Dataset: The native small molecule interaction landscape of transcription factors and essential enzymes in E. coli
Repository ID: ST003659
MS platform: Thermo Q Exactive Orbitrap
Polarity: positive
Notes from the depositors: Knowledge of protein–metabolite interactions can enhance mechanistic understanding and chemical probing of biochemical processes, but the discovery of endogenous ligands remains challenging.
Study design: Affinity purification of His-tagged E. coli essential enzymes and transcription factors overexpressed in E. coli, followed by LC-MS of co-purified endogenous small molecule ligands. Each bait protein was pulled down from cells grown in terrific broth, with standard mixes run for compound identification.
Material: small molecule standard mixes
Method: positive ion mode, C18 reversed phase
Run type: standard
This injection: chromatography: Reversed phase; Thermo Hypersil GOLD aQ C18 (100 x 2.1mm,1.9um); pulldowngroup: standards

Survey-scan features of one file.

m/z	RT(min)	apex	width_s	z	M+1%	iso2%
507.261	3.29	4.6e4	4	-	-	-
232.070	3.29	2.3e4	13	-	-	-
235.095	3.29	1.8e4	12	-	-	-
151.112	3.29	1.8e4	14	-	-	-
317.066	3.29	1.8e4	21	-	-	-
299.057	3.29	1.6e4	7	-	-	-
447.093	3.29	1.5e4	4	-	-	-
366.312	3.29	1.2e4	14	-	-	-
230.073	3.30	7.0e4	17	-	-	-
275.131	3.30	6.0e4	14	-	-	-
364.155	3.30	3.2e4	8	-	-	-
334.186	3.32	4.2e4	12	-	-	-
696.196	3.32	3.1e4	4	-	-	-
359.170	3.32	1.9e4	7	-	-	-
236.016	3.32	1.8e4	35	-	-	-
185.081	3.32	1.2e4	7	-	-	-
225.185	3.32	1.1e4	7	-	-	-
241.180	3.32	1.1e4	6	-	-	-
219.876	3.32	1.1e4	10	-	-	-
257.139	3.32	1.0e4	6	-	-	-
463.119	3.34	1.1e5	6	-	-	-
339.160	3.34	3.2e4	4	-	-	-
441.067	3.34	2.6e4	10	-	-	-
499.165	3.34	2.3e4	6	-	-	-
209.058	3.34	1.5e4	9	-	-	-
175.112	3.34	1.3e4	8	-	-	-
357.170	3.36	2.0e5	4	-	-	-
407.161	3.36	3.9e4	4	-	-	-
429.101	3.36	3.3e4	4	-	-	-
274.852	3.36	1.1e4	8	-	-	-
463.235	3.38	2.1e5	7	1	27	-
469.278	3.38	7.0e4	6	-	-	-
462.226	3.38	4.7e4	7	-	-	-
276.269	3.38	2.5e4	7	-	-	-
365.158	3.38	1.6e4	8	-	-	-
387.147	3.38	1.4e4	7	-	-	-
345.106	3.40	6.9e4	8	2	46	-
198.149	3.40	2.8e4	4	-	-	-
485.813	3.40	1.9e4	36	-	-	-
485.217	3.40	1.5e4	7	-	-	-
339.180	3.40	1.3e4	8	-	-	-
237.185	3.40	1.3e4	8	-	-	-
499.828	3.40	1.2e4	9	-	-	-
363.994	3.41	1.6e5	4	-	-	-
361.978	3.41	1.1e5	5	-	-	-
404.207	3.41	8.1e4	5	1	27	-
429.149	3.41	8.0e4	4	-	-	-
459.110	3.41	7.8e4	5	-	-	-
247.047	3.41	6.2e4	4	-	-	-
268.040	3.41	6.2e4	4	-	-	-
427.084	3.41	6.0e4	8	-	-	-
371.149	3.41	5.4e4	5	-	-	-
189.037	3.41	5.2e4	4	-	-	-
351.950	3.41	5.0e4	4	-	-	-
418.223	3.41	4.9e4	7	-	-	-
345.983	3.41	4.8e4	4	-	-	-
411.122	3.41	4.3e4	9	-	-	-
429.085	3.41	3.9e4	5	-	-	-
463.061	3.41	3.6e4	5	-	-	-
204.048	3.41	3.2e4	4	-	-	-
394.139	3.41	3.0e4	6	-	-	-
177.993	3.41	2.8e4	35	-	-	-
273.042	3.41	2.1e4	15	-	-	-
211.097	3.41	1.4e4	5	-	-	-
333.115	3.41	1.3e4	9	-	-	-
231.035	3.41	1.2e4	4	-	-	-
229.236	3.41	1.1e4	10	-	-	-
286.958	3.43	1.4e5	5	-	-	-
284.961	3.43	1.4e5	5	-	-	-
200.165	3.43	5.5e4	4	-	-	-
273.217	3.43	5.2e4	4	-	-	-
260.038	3.43	4.7e4	5	-	-	-
369.067	3.43	4.7e4	13	2	54	-
288.956	3.43	4.6e4	4	-	-	-
297.147	3.43	2.8e4	29	-	-	-
175.075	3.43	2.6e4	6	-	-	-
167.070	3.43	2.2e4	62	-	-	-
313.274	3.43	1.6e4	12	-	-	-
219.138	3.43	1.5e4	13	-	-	-
181.159	3.43	1.3e4	11	-	-	-
271.154	3.43	1.2e4	12	-	-	-
251.201	3.43	1.2e4	21	-	-	-
200.952	3.43	1.2e4	9	-	-	-
158.027	3.43	1.2e4	9	-	-	-
219.175	3.43	1.0e4	8	-	-	-
222.113	3.45	1.0e5	198	-	-	-
262.123	3.45	7.4e4	5	-	-	-
464.373	3.45	7.3e4	7	1	32	-
303.084	3.45	5.4e4	6	-	-	-
388.254	3.45	1.5e4	10	-	-	-
327.101	3.47	1.2e5	4	-	-	-
317.117	3.47	6.8e4	4	-	-	-
227.128	3.47	5.4e4	320	-	-	-
445.036	3.47	5.3e4	4	-	-	-
309.227	3.47	4.6e4	4	-	-	-
467.801	3.47	4.1e4	19	-	-	-
231.113	3.47	4.1e4	4	-	-	-
225.132	3.47	4.0e4	246	-	-	-
391.209	3.47	3.1e4	10	-	-	-
303.050	3.47	3.0e4	10	-	-	-
467.876	3.47	2.7e4	85	-	-	-
173.060	3.47	2.1e4	4	-	-	-
254.844	3.47	1.9e4	12	-	-	-
392.653	3.47	1.9e4	22	-	-	-
411.848	3.47	1.8e4	17	-	-	-
367.094	3.48	1.9e5	5	1	23	-
262.107	3.48	9.9e4	6	-	-	-
362.139	3.48	7.9e4	4	-	-	-
165.051	3.48	4.7e4	5	-	-	-
392.186	3.48	4.6e4	7	-	-	-
280.169	3.48	4.0e4	7	-	-	-
331.208	3.48	2.9e4	5	-	-	-
265.113	3.48	2.2e4	30	-	-	-
356.279	3.48	2.0e4	5	-	-	-
190.010	3.48	1.8e4	65	-	-	-
304.942	3.48	1.6e4	17	-	-	-
156.081	3.50	1.8e5	6	-	-	-
244.082	3.50	1.7e5	5	-	-	-
246.070	3.50	1.6e5	5	-	-	-
173.961	3.50	1.6e5	7	-	-	-
170.117	3.50	1.6e5	7	-	-	-
508.147	3.50	1.6e5	5	1	28	-
274.065	3.50	1.5e5	5	-	-	-
256.025	3.50	1.4e5	4	-	-	-
274.075	3.50	1.4e5	5	-	-	-
184.076	3.50	1.3e5	6	-	-	-
295.995	3.50	1.2e5	6	-	-	-
271.029	3.50	1.1e5	5	-	-	-
391.220	3.50	1.0e5	6	-	-	-
245.117	3.50	8.6e4	7	-	-	-
312.070	3.50	8.2e4	4	-	-	-
280.027	3.50	8.2e4	5	-	-	-
257.024	3.50	7.9e4	4	-	-	-
331.050	3.50	7.6e4	4	-	-	-
220.097	3.50	7.3e4	6	-	-	-
324.048	3.50	6.8e4	5	-	-	-
234.112	3.50	6.5e4	4	-	-	-
290.926	3.50	6.3e4	8	-	-	-
226.951	3.50	6.3e4	10	-	-	-
210.110	3.50	6.3e4	4	-	-	-
404.174	3.50	6.0e4	7	-	-	-
387.978	3.50	5.7e4	5	-	-	-
320.063	3.50	5.4e4	5	-	-	-
489.227	3.50	5.2e4	6	-	-	-
342.058	3.50	5.1e4	4	-	-	-
310.123	3.50	5.1e4	5	-	-	-
272.077	3.50	4.7e4	5	-	-	-
157.088	3.50	4.6e4	6	-	-	-
216.032	3.50	4.2e4	4	-	-	-
248.066	3.50	4.2e4	6	-	-	-
154.065	3.50	3.9e4	4	-	-	-
383.893	3.50	3.8e4	4	-	-	-
428.134	3.50	3.6e4	50	-	-	-
689.203	3.50	3.6e4	7	-	-	-
378.020	3.50	3.3e4	4	-	-	-
494.104	3.50	3.1e4	5	-	-	-
201.073	3.50	2.9e4	67	-	-	-
329.006	3.50	2.4e4	13	-	-	-
323.148	3.50	2.1e4	44	-	-	-
177.112	3.50	2.1e4	21	-	-	-
206.988	3.50	2.0e4	65	-	-	-
327.008	3.50	2.0e4	15	-	-	-
250.125	3.50	1.9e4	48	-	-	-
403.951	3.52	1.5e5	6	-	-	-
296.107	3.52	1.5e5	5	-	-	-
275.034	3.52	1.4e5	5	-	-	-
262.017	3.52	1.1e5	4	-	-	-
285.045	3.52	1.0e5	4	-	-	-
561.040	3.52	9.5e4	4	-	-	-
416.959	3.52	9.4e4	4	-	-	-
460.107	3.52	9.4e4	4	-	-	-
288.052	3.52	7.8e4	4	-	-	-
166.065	3.52	6.4e4	4	-	-	-
411.932	3.52	5.1e4	6	-	-	-
393.923	3.52	4.2e4	4	-	-	-
218.081	3.52	4.2e4	7	-	-	-
246.862	3.52	4.1e4	9	-	-	-
455.290	3.52	3.9e4	4	-	-	-
219.089	3.52	3.5e4	6	-	-	-
269.138	3.52	3.2e4	50	-	-	-
200.071	3.52	3.2e4	6	-	-	-
250.107	3.52	3.1e4	5	-	-	-
457.116	3.52	3.0e4	6	-	-	-
159.946	3.52	1.9e4	6	-	-	-
211.133	3.53	6.3e4	95	-	-	-
570.427	3.53	3.3e4	47	-	-	-
315.178	3.53	2.9e4	5	-	-	-
471.797	3.53	2.8e4	48	-	-	-
304.905	3.53	2.4e4	9	-	-	-
401.163	3.53	2.1e4	20	-	-	-
255.196	3.53	2.0e4	27	-	-	-
343.174	3.53	1.8e4	17	-	-	-
313.165	3.53	1.7e4	30	-	-	-
194.118	3.55	8.4e4	314	-	-	-
477.249	3.55	6.1e4	5	-	-	-
225.111	3.55	5.2e4	12	-	-	-
275.057	3.55	5.1e4	6	-	-	-
376.202	3.55	4.0e4	4	-	-	-
366.090	3.55	3.6e4	4	-	-	-
392.327	3.55	3.5e4	30	-	-	-
387.101	3.55	3.1e4	4	-	-	-
185.118	3.55	2.5e4	52	-	-	-
260.918	3.55	2.3e4	26	-	-	-
364.155	3.57	1.5e5	5	1	32	-
473.297	3.57	5.6e4	4	-	-	-
272.855	3.57	3.7e4	38	-	-	-
425.827	3.57	3.3e4	51	-	-	-
289.073	3.57	3.0e4	4	-	-	-
217.144	3.57	2.9e4	3	-	-	-
231.159	3.57	1.9e4	6	-	-	-
231.066	3.57	1.8e4	6	-	-	-
203.128	3.57	1.7e4	12	-	-	-
305.067	3.57	1.7e4	15	-	-	-
169.046	3.57	1.5e4	9	-	-	-
544.412	3.57	1.5e4	10	-	-	-
261.024	3.58	1.4e5	5	-	-	-
332.070	3.58	1.2e5	8	1	18	26
249.112	3.58	6.8e4	13	-	-	-
263.089	3.58	4.9e4	5	-	-	-
313.072	3.58	3.2e4	8	-	-	-
278.889	3.58	1.6e4	5	-	-	-
448.351	3.58	1.5e4	9	-	-	-
396.286	3.60	9.9e4	4	-	-	-
175.115	3.60	3.8e4	5	-	-	-
275.041	3.60	3.2e4	7	-	-	-
279.036	3.60	3.0e4	10	-	-	-
263.063	3.60	2.0e4	5	-	-	-
485.812	3.60	1.9e4	31	-	-	-
216.048	3.64	2.2e5	6	-	-	-
345.073	3.64	1.2e5	6	-	-	-
347.053	3.64	8.1e4	6	-	-	-
343.968	3.64	5.5e4	8	-	-	-
158.027	3.64	4.9e4	9	-	-	-
441.142	3.64	3.9e4	6	-	-	-
332.026	3.64	3.6e4	4	-	-	-
236.072	3.64	3.6e4	4	-	-	-
433.144	3.64	3.0e4	9	-	-	-
491.266	3.64	3.0e4	5	-	-	-
345.299	3.64	1.2e4	9	-	-	-
270.059	3.66	5.4e4	4	-	-	-
345.106	3.66	2.6e4	20	-	-	-
439.844	3.66	1.4e4	13	-	-	-
192.962	3.66	1.1e4	9	-	-	-
272.144	3.68	9.6e4	9	1	28	-
212.165	3.68	5.2e4	4	-	-	-
330.151	3.68	2.8e4	4	-	-	-
252.244	3.68	2.6e4	6	-	-	-
222.000	3.68	2.5e4	38	-	-	-
340.974	3.68	2.4e4	9	-	-	-
297.133	3.68	1.4e4	12	-	-	-
286.048	3.69	2.2e5	12	-	-	-
257.045	3.69	2.1e5	10	1	14	-
358.986	3.69	5.9e4	9	-	-	-
371.006	3.69	4.7e4	9	-	-	-
626.015	3.69	4.5e4	7	-	-	-
285.040	3.69	4.5e4	10	-	-	-
308.030	3.69	4.1e4	13	-	-	-
327.068	3.69	3.8e4	9	-	-	-
386.981	3.69	3.6e4	10	-	-	-
361.050	3.69	3.4e4	8	-	-	-
418.989	3.69	3.2e4	11	-	-	-
627.020	3.69	3.1e4	6	-	-	-
309.037	3.69	3.1e4	9	-	-	-
313.052	3.69	2.9e4	9	-	-	-
401.117	3.69	2.6e4	16	-	-	-
387.202	3.69	2.4e4	8	-	-	-
195.282	3.69	2.4e4	9	-	-	-
376.951	3.69	1.8e4	7	-	-	-
261.149	3.69	1.3e4	7	-	-	-
435.812	3.69	1.3e4	10	-	-	-
214.181	3.71	3.7e4	6	-	-	-
317.067	3.71	3.3e4	14	-	-	-
458.911	3.71	2.7e4	9	-	-	-
318.280	3.71	2.5e4	22	-	-	-
390.004	3.71	2.2e4	7	-	-	-
182.978	3.71	1.8e4	33	-	-	-
361.023	3.71	1.7e4	7	-	-	-
371.229	3.71	1.6e4	7	-	-	-
275.126	3.71	1.6e4	4	-	-	-
389.019	3.71	1.6e4	4	-	-	-
261.042	3.71	1.5e4	8	-	-	-
447.167	3.71	1.4e4	18	-	-	-
324.877	3.71	1.2e4	13	-	-	-
299.879	3.71	1.2e4	4	-	-	-
437.154	3.73	1.8e5	6	1	27	-
338.197	3.73	1.6e5	4	1	20	-
280.134	3.73	1.1e5	4	-	-	-
338.163	3.73	9.9e4	4	-	-	-
310.202	3.73	6.2e4	4	-	-	-
322.952	3.73	2.9e4	38	-	-	-
558.428	3.73	1.7e4	10	-	-	-
267.196	3.73	1.4e4	8	-	-	-
178.159	3.73	1.4e4	7	-	-	-
391.012	3.73	1.2e4	4	-	-	-
301.071	3.75	1.0e5	8	-	-	-
259.118	3.75	9.2e4	21	-	-	-
235.097	3.75	8.7e4	8	-	-	-
405.176	3.75	4.9e4	19	-	-	-
311.147	3.75	3.9e4	16	-	-	-
594.474	3.75	3.6e4	4	-	-	-
241.108	3.75	2.6e4	34	-	-	-
402.249	3.75	2.3e4	13	-	-	-
217.086	3.75	1.3e4	14	-	-	-
320.295	3.77	5.5e4	8	-	-	-
253.108	3.77	3.8e4	9	-	-	-
552.267	3.77	3.7e4	4	-	-	-
476.186	3.77	2.7e4	8	-	-	-
535.239	3.77	2.6e4	12	-	-	-
261.111	3.77	2.6e4	9	-	-	-
205.071	3.77	1.9e4	13	-	-	-
321.132	3.77	1.8e4	25	-	-	-
387.166	3.77	1.5e4	7	-	-	-
174.068	3.79	1.4e5	6	-	-	-
277.129	3.79	1.3e5	19	1	16	-
370.217	3.79	1.3e5	4	-	-	-
328.213	3.79	4.0e4	12	-	-	-
263.038	3.79	3.5e4	6	-	-	-
245.027	3.79	3.0e4	6	-	-	-
421.171	3.79	2.3e4	16	-	-	-
236.016	3.79	1.8e4	25	-	-	-
349.114	3.79	1.7e4	9	-	-	-
353.159	3.79	1.2e4	7	-	-	-
331.116	3.81	1.8e5	7	1	22	-
202.032	3.81	1.2e5	6	-	-	-
363.053	3.81	1.0e5	4	-	-	-
254.118	3.81	9.3e4	4	-	-	-
376.176	3.81	7.6e4	6	-	-	-
204.048	3.81	5.7e4	4	-	-	-
192.139	3.81	3.6e4	4	-	-	-
309.133	3.81	2.7e4	11	-	-	-
189.091	3.81	1.5e4	23	-	-	-
205.016	3.81	1.3e4	12	-	-	-
231.160	3.82	1.3e5	4	-	-	-
239.126	3.82	1.3e5	6	-	-	-
289.074	3.82	8.5e4	4	-	-	-
217.144	3.82	7.0e4	6	-	-	-
245.175	3.82	6.6e4	6	-	-	-
153.128	3.82	6.5e4	7	-	-	-
308.201	3.82	5.0e4	9	-	-	-
295.153	3.82	2.6e4	73	-	-	-
295.118	3.82	2.2e4	11	-	-	-
441.211	3.82	1.8e4	8	-	-	-
237.149	3.84	1.7e5	10	1	13	-
283.155	3.84	1.6e5	7	-	-	-
366.186	3.84	1.2e5	4	-	-	-
300.181	3.84	9.2e4	6	-	-	-
401.218	3.84	5.0e4	7	-	-	-
199.097	3.84	4.5e4	10	-	-	-
291.090	3.84	3.9e4	4	-	-	-
417.094	3.84	3.8e4	6	-	-	-
251.092	3.84	3.5e4	18	-	-	-
284.186	3.84	3.1e4	6	-	-	-
172.133	3.84	3.0e4	9	-	-	-
371.963	3.84	2.9e4	4	-	-	-
383.206	3.84	2.4e4	43	-	-	-
199.133	3.84	2.1e4	29	-	-	-
187.061	3.84	2.1e4	17	-	-	-
259.063	3.84	2.1e4	24	-	-	-
369.190	3.84	2.0e4	23	-	-	-
323.022	3.86	1.2e5	4	-	-	-
276.069	3.86	8.6e4	13	-	-	-
223.097	3.86	7.8e4	7	-	-	-
201.037	3.86	5.5e4	6	-	-	-
318.973	3.86	5.4e4	4	-	-	-
203.071	3.86	4.4e4	4	-	-	-
198.038	3.86	3.6e4	4	-	-	-
205.032	3.86	3.6e4	7	-	-	-
220.051	3.86	2.9e4	26	-	-	-
289.143	3.86	2.4e4	20	-	-	-
278.191	3.86	1.8e4	4	-	-	-
356.280	3.88	1.5e5	6	-	-	-
357.006	3.88	7.4e4	22	-	-	-
307.097	3.88	7.3e4	4	-	-	-
151.148	3.88	1.6e4	7	-	-	-
411.110	3.88	1.5e4	7	-	-	-
285.243	3.88	1.4e4	20	-	-	-
339.171	3.90	1.8e5	4	1	25	-
323.059	3.90	1.2e5	6	-	-	-
338.197	3.90	9.4e4	6	1	21	-
258.059	3.90	7.9e4	23	-	-	-
240.160	3.90	5.2e4	4	-	-	-
270.053	3.90	4.9e4	28	-	-	-
245.115	3.90	4.9e4	10	-	-	-
233.118	3.90	4.7e4	14	-	-	-
295.063	3.90	3.7e4	8	-	-	-
343.152	3.90	3.5e4	6	-	-	-
291.027	3.90	2.8e4	22	-	-	-
241.050	3.90	1.9e4	8	-	-	-
439.881	3.90	1.3e4	20	-	-	-
269.045	3.92	1.4e5	22	-	-	-
350.097	3.92	1.4e5	4	-	-	-
266.173	3.92	7.6e4	6	-	-	-
244.191	3.92	5.8e4	6	-	-	-
352.043	3.92	4.8e4	6	-	-	-
448.255	3.92	1.8e4	8	-	-	-
195.102	3.94	1.5e5	9	-	-	-
277.141	3.94	7.5e4	8	-	-	-
180.136	3.94	7.5e4	4	-	-	-
272.186	3.94	3.3e4	4	-	-	-
211.097	3.94	3.3e4	48	-	-	-
